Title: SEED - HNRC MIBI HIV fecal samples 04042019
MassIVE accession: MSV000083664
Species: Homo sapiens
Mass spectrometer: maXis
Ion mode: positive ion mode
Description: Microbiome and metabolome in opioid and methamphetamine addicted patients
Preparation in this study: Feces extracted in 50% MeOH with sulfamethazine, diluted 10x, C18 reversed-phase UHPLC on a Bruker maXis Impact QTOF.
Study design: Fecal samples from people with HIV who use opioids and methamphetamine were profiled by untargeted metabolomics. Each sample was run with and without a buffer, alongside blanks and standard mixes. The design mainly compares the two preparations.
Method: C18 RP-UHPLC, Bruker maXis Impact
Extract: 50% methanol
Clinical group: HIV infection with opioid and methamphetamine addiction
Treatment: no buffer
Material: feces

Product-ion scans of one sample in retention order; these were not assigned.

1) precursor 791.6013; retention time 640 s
mass/charge | 187.0380 | 537.3413 | 639.4904 | 791.6019
rel_int | 1 | 1 | 1 | 100

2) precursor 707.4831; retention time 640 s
mass/charge | 639.4955 | 640.4982 | 641.5004
rel_int | 100 | 54 | 12

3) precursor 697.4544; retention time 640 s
mass/charge | 80.9488 | 82.9458 | 147.1170 | 187.0349 | 262.2529 | 327.2293 | 639.4988 | 640.5024 | 641.5000 | 694.5613 | 695.5263
rel_int | 30 | 10 | 4 | 4 | 5 | 5 | 100 | 51 | 10 | 6 | 33

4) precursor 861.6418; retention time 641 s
mass/charge | 639.4986 | 640.5012 | 859.6003 | 859.6495 | 861.6434
rel_int | 9 | 2 | 2 | 2 | 100

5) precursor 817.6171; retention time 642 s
mass/charge | 537.3455 | 639.4899 | 815.5864 | 817.6167
rel_int | 1 | 1 | 1 | 100

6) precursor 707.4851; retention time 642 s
mass/charge | 639.4980 | 640.4974 | 641.4976
rel_int | 100 | 48 | 12

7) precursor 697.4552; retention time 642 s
mass/charge | 80.9492 | 82.9458 | 639.4969 | 640.4986 | 641.4969 | 694.5462 | 695.5479
rel_int | 23 | 9 | 100 | 42 | 7 | 9 | 9

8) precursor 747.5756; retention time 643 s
mass/charge | 493.3166 | 494.3238 | 747.5761
rel_int | 2 | 1 | 100

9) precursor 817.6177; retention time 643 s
mass/charge | 537.3367 | 538.3302 | 639.5004 | 640.5010 | 815.5743 | 815.6283 | 817.6177
rel_int | 1 | 1 | 1 | 1 | 1 | 1 | 100

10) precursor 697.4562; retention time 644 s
mass/charge | 80.9487 | 82.9467 | 639.4980 | 640.5019 | 641.5021 | 694.5585 | 695.5426
rel_int | 26 | 9 | 100 | 46 | 10 | 8 | 5

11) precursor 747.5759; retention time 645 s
mass/charge | 493.3160 | 745.5148 | 747.5757
rel_int | 3 | 1 | 100

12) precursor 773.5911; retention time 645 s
mass/charge | 493.3196 | 639.4960 | 640.4990 | 771.5720 | 773.5916
rel_int | 2 | 3 | 2 | 1 | 100

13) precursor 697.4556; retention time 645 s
mass/charge | 80.9490 | 82.9457 | 173.0200 | 233.1910 | 639.4981 | 640.4998 | 641.5073 | 695.5120 | 695.5639
rel_int | 25 | 10 | 4 | 5 | 100 | 37 | 5 | 5 | 4

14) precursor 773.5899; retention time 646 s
mass/charge | 493.3157 | 494.3175 | 639.4963 | 771.5703 | 773.5914
rel_int | 2 | 1 | 1 | 1 | 100

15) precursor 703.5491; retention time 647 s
mass/charge | 449.2896 | 450.2963 | 639.4908 | 701.5150 | 703.5492
rel_int | 4 | 1 | 2 | 1 | 100

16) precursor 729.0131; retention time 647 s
mass/charge | 165.0935 | 449.2892 | 450.2935 | 555.4427 | 556.4418 | 559.4774 | 669.4282 | 685.4399 | 686.4342 | 729.0141
rel_int | 8 | 43 | 10 | 9 | 9 | 17 | 10 | 31 | 21 | 100

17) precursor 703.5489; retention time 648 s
mass/charge | 449.2899 | 450.2928 | 581.4523 | 701.5068 | 703.5493
rel_int | 5 | 1 | 1 | 1 | 100

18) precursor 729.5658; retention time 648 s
mass/charge | 449.2879 | 450.2980 | 685.4343 | 686.4338 | 687.4400 | 727.5560 | 729.5647
rel_int | 5 | 1 | 2 | 1 | 1 | 1 | 100

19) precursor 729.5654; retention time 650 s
mass/charge | 449.2900 | 450.2930 | 685.4357 | 686.4398 | 687.4405 | 688.4487 | 729.5641
rel_int | 4 | 1 | 18 | 10 | 3 | 1 | 100

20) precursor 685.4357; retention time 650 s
mass/charge | 683.5148 | 685.4363
rel_int | 1 | 100

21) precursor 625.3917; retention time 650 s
mass/charge | 477.9934 | 540.0078 | 622.0294 | 623.0315 | 625.3927
rel_int | 5 | 15 | 100 | 26 | 50

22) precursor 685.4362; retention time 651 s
mass/charge | 685.4360 | 685.5382
rel_int | 100 | 1

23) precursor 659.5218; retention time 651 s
mass/charge | 383.1427 | 405.2625 | 406.2683 | 439.2055 | 440.2118 | 495.2675 | 496.2687 | 551.3306 | 552.3352 | 607.3901 | 608.3987 | 659.5227
rel_int | 2 | 10 | 3 | 8 | 1 | 25 | 6 | 19 | 4 | 12 | 2 | 100

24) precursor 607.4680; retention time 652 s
mass/charge | 325.2133 | 326.2187 | 327.2287 | 328.2325 | 607.4676
rel_int | 100 | 20 | 96 | 19 | 74

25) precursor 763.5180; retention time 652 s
mass/charge | 101.0721 | 102.0744 | 759.5757 | 760.5779 | 761.5815
rel_int | 100 | 7 | 10 | 42 | 16

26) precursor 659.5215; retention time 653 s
mass/charge | 383.1424 | 405.2607 | 439.2032 | 440.2091 | 495.2667 | 496.2691 | 551.3295 | 552.3341 | 607.3923 | 608.3925 | 659.5228
rel_int | 5 | 8 | 17 | 3 | 60 | 10 | 36 | 8 | 23 | 5 | 100

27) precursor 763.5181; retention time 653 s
mass/charge | 101.0715 | 102.0747 | 759.5776 | 760.5812 | 761.5792
rel_int | 100 | 12 | 7 | 34 | 17

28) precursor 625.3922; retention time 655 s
mass/charge | 477.9871 | 540.0036 | 622.0295 | 623.0313 | 625.3925
rel_int | 4 | 11 | 100 | 28 | 77

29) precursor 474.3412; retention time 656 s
mass/charge | 90.9785 | 208.0446 | 209.0505 | 210.0512 | 471.3257 | 472.3369 | 474.3417
rel_int | 1 | 16 | 6 | 1 | 2 | 1 | 100

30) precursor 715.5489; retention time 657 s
mass/charge | 713.4447 | 715.5508
rel_int | 100 | 98

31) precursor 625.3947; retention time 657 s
mass/charge | 477.9907 | 540.0073 | 541.0126 | 622.0294 | 623.0311 | 625.3924
rel_int | 5 | 10 | 4 | 100 | 30 | 76

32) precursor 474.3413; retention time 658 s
mass/charge | 208.0445 | 209.0499 | 210.0549 | 211.0499 | 471.3481 | 472.3359 | 474.3414
rel_int | 15 | 14 | 2 | 1 | 2 | 1 | 100

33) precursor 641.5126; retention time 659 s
mass/charge | 165.0945 | 325.2151 | 327.2328 | 361.2362 | 362.2407 | 607.4682 | 638.6223 | 639.3980 | 639.5058 | 641.5121
rel_int | 1 | 1 | 1 | 10 | 2 | 1 | 1 | 1 | 2 | 100

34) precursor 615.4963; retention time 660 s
mass/charge | 158.9661 | 361.2341 | 612.5121 | 613.5526 | 615.4949
rel_int | 3 | 12 | 3 | 4 | 100

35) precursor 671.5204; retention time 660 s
mass/charge | 669.4185 | 669.5067 | 669.5627 | 671.5231
rel_int | 80 | 4 | 3 | 100

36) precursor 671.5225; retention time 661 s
mass/charge | 615.4946 | 669.4208 | 671.5223
rel_int | 5 | 100 | 54

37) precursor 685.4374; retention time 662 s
mass/charge | 615.4958 | 616.5013 | 617.5099 | 625.3757 | 685.4329
rel_int | 81 | 36 | 8 | 4 | 100

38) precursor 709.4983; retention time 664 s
mass/charge | 641.5114 | 642.5154 | 643.5219 | 706.4933 | 707.0030
rel_int | 100 | 46 | 11 | 5 | 5

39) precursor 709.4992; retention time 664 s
mass/charge | 641.5114 | 642.5131 | 643.5162 | 706.4908
rel_int | 100 | 42 | 16 | 6

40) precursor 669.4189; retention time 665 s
mass/charge | 311.3036 | 669.4176
rel_int | 2 | 100

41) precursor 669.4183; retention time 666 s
mass/charge | 288.1588 | 669.4192
rel_int | 1 | 100

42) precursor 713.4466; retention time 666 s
mass/charge | 166.0896 | 641.5192 | 642.5139 | 643.5187 | 710.4754 | 711.5765 | 711.6583 | 713.4429
rel_int | 3 | 3 | 15 | 6 | 3 | 2 | 3 | 100

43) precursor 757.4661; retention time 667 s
mass/charge | 641.5165 | 642.5178 | 687.5173 | 757.4704
rel_int | 9 | 5 | 4 | 100

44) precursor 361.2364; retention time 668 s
mass/charge | 90.9762 | 361.2354
rel_int | 5 | 100

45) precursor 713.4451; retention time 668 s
mass/charge | 90.9776 | 641.5207 | 642.5165 | 643.5182 | 644.5331 | 710.1794 | 711.1507 | 711.5753 | 713.4440
rel_int | 2 | 4 | 33 | 16 | 3 | 2 | 3 | 2 | 100

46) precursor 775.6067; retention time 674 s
mass/charge | 355.0705 | 493.3058 | 641.5114 | 642.5284 | 773.5250 | 774.0350 | 775.6071
rel_int | 2 | 2 | 3 | 1 | 4 | 4 | 100

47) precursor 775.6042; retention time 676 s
mass/charge | 355.0668 | 493.3122 | 706.6310 | 773.5305 | 774.0305 | 775.6067
rel_int | 1 | 2 | 1 | 7 | 10 | 100

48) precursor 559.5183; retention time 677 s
mass/charge | 559.1345 | 559.3904 | 559.5171
rel_int | 4 | 2 | 100

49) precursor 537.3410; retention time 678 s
mass/charge | 281.2974 | 282.2804 | 283.2841 | 299.3067 | 300.3096 | 537.3405
rel_int | 17 | 66 | 15 | 15 | 3 | 100

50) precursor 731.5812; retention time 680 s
mass/charge | 187.0390 | 449.2888 | 450.3124 | 609.4976 | 610.4819 | 728.5760 | 729.4141 | 729.4991 | 730.0076 | 731.5795
rel_int | 1 | 3 | 1 | 1 | 1 | 1 | 1 | 2 | 1 | 100

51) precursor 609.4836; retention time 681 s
mass/charge | 327.2286 | 328.2307 | 609.4848
rel_int | 100 | 23 | 40

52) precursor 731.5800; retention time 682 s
mass/charge | 327.2278 | 449.2813 | 451.2983 | 530.4545 | 609.4821 | 727.9970 | 729.3956 | 729.5018 | 730.0017 | 731.5804
rel_int | 7 | 3 | 2 | 2 | 8 | 2 | 3 | 29 | 23 | 100

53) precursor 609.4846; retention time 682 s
mass/charge | 327.2287 | 328.2317 | 609.4843
rel_int | 100 | 22 | 37

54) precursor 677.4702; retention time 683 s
mass/charge | 327.2281 | 328.2345 | 609.4845 | 610.4857 | 611.4969
rel_int | 100 | 16 | 98 | 30 | 9

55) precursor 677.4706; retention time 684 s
mass/charge | 327.2297 | 328.2295 | 609.4838 | 610.4861 | 611.4894
rel_int | 100 | 21 | 99 | 43 | 8

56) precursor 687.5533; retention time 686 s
mass/charge | 321.2404 | 405.2647 | 406.2673 | 685.4360 | 687.5547
rel_int | 2 | 7 | 2 | 7 | 100

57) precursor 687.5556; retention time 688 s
mass/charge | 158.9704 | 405.2547 | 617.5183 | 618.5256 | 685.4380 | 685.4763 | 685.9793 | 687.5548
rel_int | 3 | 7 | 7 | 3 | 30 | 23 | 16 | 100

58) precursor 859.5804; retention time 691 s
mass/charge | 825.0593 | 859.5828
rel_int | 4 | 100

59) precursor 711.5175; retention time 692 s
mass/charge | 643.5299 | 644.5325 | 645.5385 | 707.9844 | 708.4921
rel_int | 100 | 49 | 9 | 16 | 12

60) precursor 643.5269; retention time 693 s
mass/charge | 361.2349 | 362.2404 | 641.5914 | 643.5280
rel_int | 10 | 3 | 2 | 100

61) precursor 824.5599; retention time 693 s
mass/charge | 277.2172 | 822.5806 | 824.5627
rel_int | 3 | 2 | 100

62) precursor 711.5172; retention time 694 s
mass/charge | 327.2287 | 643.5251 | 644.5317 | 645.5339 | 707.9860 | 708.4926
rel_int | 4 | 100 | 45 | 16 | 8 | 5

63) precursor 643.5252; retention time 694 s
mass/charge | 361.2365 | 362.2350 | 641.3687 | 641.5032 | 643.5287
rel_int | 9 | 3 | 3 | 5 | 100

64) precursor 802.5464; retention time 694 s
mass/charge | 643.5187 | 713.4390 | 799.5918 | 800.0596 | 802.5501
rel_int | 2 | 1 | 2 | 2 | 100

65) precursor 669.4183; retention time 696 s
mass/charge | 666.6215 | 666.6658 | 669.4191
rel_int | 2 | 2 | 100

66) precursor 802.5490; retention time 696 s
mass/charge | 277.2202 | 800.5642 | 802.5490
rel_int | 2 | 2 | 100

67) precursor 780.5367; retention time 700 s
mass/charge | 355.0657 | 643.5310 | 644.5309 | 655.5327 | 669.4266 | 713.4368 | 714.4671 | 757.4659 | 778.0679 | 780.5358
rel_int | 1 | 4 | 2 | 1 | 2 | 2 | 2 | 2 | 1 | 100

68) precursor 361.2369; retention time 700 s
mass/charge | 249.1082 | 361.2375
rel_int | 4 | 100

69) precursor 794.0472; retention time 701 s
mass/charge | 147.0833 | 233.1911 | 247.1465 | 451.2296 | 581.3682 | 625.3984 | 669.4195 | 713.4498 | 758.5040 | 759.0310 | 794.0461
rel_int | 1 | 1 | 1 | 1 | 1 | 1 | 1 | 1 | 1 | 1 | 100

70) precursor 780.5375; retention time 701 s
mass/charge | 142.9344 | 643.5240 | 644.5410 | 713.4514 | 780.5360
rel_int | 2 | 6 | 2 | 3 | 100

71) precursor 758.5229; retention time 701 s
mass/charge | 165.0945 | 233.1882 | 259.2082 | 407.2056 | 581.3782 | 582.3724 | 625.4049 | 669.4158 | 713.4583 | 714.4611 | 756.5292 | 758.5228
rel_int | 1 | 1 | 1 | 1 | 1 | 1 | 2 | 2 | 2 | 1 | 1 | 100

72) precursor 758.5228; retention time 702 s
mass/charge | 277.2173 | 537.3398 | 582.3660 | 625.3895 | 669.4193 | 713.4490 | 714.4510 | 758.5228
rel_int | 1 | 1 | 1 | 1 | 1 | 1 | 1 | 100

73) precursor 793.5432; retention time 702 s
mass/charge | 277.2176 | 451.2275 | 452.2287 | 581.3793 | 757.4781 | 758.5195 | 759.0206 | 760.0208 | 793.5444
rel_int | 2 | 1 | 1 | 2 | 2 | 1 | 2 | 1 | 100

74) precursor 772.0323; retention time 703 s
mass/charge | 121.0662 | 135.0784 | 233.1922 | 451.2328 | 625.3917 | 643.5223 | 644.5300 | 669.4231 | 670.4295 | 713.4384 | 714.4437 | 772.0338
rel_int | 2 | 1 | 1 | 2 | 2 | 2 | 1 | 2 | 2 | 2 | 1 | 100

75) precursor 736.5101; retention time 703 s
mass/charge | 669.4171 | 670.4483 | 736.5118
rel_int | 4 | 3 | 100

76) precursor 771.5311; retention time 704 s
mass/charge | 203.1121 | 277.2159 | 278.2220 | 407.2067 | 451.2410 | 537.3469 | 643.5297 | 644.5303 | 669.4216 | 713.4509 | 714.4455 | 736.5053 | 757.4689 | 771.5317
rel_int | 1 | 1 | 1 | 1 | 1 | 1 | 2 | 1 | 1 | 2 | 1 | 1 | 1 | 100

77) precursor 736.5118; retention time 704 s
mass/charge | 133.0849 | 233.1907 | 625.3931 | 669.4128 | 670.4157 | 713.4428 | 733.5535 | 736.5114
rel_int | 1 | 1 | 2 | 4 | 1 | 1 | 1 | 100

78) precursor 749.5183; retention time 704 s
mass/charge | 669.4211 | 749.5203
rel_int | 3 | 100

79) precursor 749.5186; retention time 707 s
mass/charge | 121.0646 | 277.2215 | 537.3471 | 581.3726 | 582.3907 | 625.3928 | 626.4010 | 669.4315 | 670.4202 | 694.4559 | 713.4534 | 747.5851 | 749.5184
rel_int | 1 | 1 | 1 | 1 | 1 | 1 | 1 | 2 | 2 | 1 | 1 | 1 | 100

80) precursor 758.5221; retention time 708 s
mass/charge | 757.4680 | 758.0087 | 758.4794 | 758.5212 | 759.0187
rel_int | 100 | 8 | 33 | 47 | 43

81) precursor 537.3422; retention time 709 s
mass/charge | 145.1036 | 171.0644 | 256.2704 | 281.2944 | 282.2805 | 283.2841 | 299.3071 | 300.3066 | 537.3394
rel_int | 1 | 1 | 1 | 2 | 13 | 4 | 2 | 2 | 100

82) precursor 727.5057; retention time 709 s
mass/charge | 581.3668 | 625.3892 | 669.4181 | 685.4351 | 686.4385 | 724.7324 | 727.5055
rel_int | 1 | 3 | 2 | 5 | 2 | 2 | 100

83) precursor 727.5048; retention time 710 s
mass/charge | 537.3392 | 581.3688 | 582.3691 | 625.4049 | 669.4150 | 685.4401 | 686.4453 | 713.4382 | 727.5055
rel_int | 2 | 1 | 1 | 1 | 1 | 3 | 1 | 1 | 100

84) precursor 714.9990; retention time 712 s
mass/charge | 713.4437 | 714.9984
rel_int | 86 | 100

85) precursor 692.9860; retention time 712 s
mass/charge | 233.1940 | 581.3613 | 582.3725 | 625.3860 | 625.5183 | 691.4615 | 692.9858
rel_int | 2 | 2 | 2 | 2 | 2 | 2 | 100

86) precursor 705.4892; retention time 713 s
mass/charge | 581.3649 | 705.4926
rel_int | 3 | 100

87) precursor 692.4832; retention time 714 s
mass/charge | 495.2542 | 539.3422 | 581.3638 | 625.3987 | 625.5158 | 692.4836
rel_int | 1 | 2 | 3 | 3 | 2 | 100

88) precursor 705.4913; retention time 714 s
mass/charge | 165.0937 | 226.9557 | 355.0778 | 537.3411 | 581.3808 | 625.3937 | 626.4003 | 705.4910
rel_int | 2 | 1 | 1 | 2 | 2 | 2 | 1 | 100

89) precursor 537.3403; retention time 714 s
mass/charge | 157.1036 | 199.0996 | 281.3000 | 282.2792 | 283.2819 | 299.3075 | 300.3117 | 331.1752 | 537.3397
rel_int | 1 | 1 | 2 | 14 | 2 | 3 | 2 | 1 | 100

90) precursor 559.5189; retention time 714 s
mass/charge | 559.1300 | 559.3857 | 559.4245 | 559.5167
rel_int | 15 | 10 | 6 | 100

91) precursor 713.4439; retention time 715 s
mass/charge | 713.4448
rel_int | 100

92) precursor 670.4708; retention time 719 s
mass/charge | 300.2796 | 670.4697
rel_int | 3 | 100

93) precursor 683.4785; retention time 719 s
mass/charge | 625.3790 | 628.4047 | 680.4872 | 683.4794
rel_int | 2 | 2 | 3 | 100

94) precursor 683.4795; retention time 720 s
mass/charge | 158.9651 | 627.4139 | 680.4894 | 683.4789
rel_int | 2 | 3 | 2 | 100
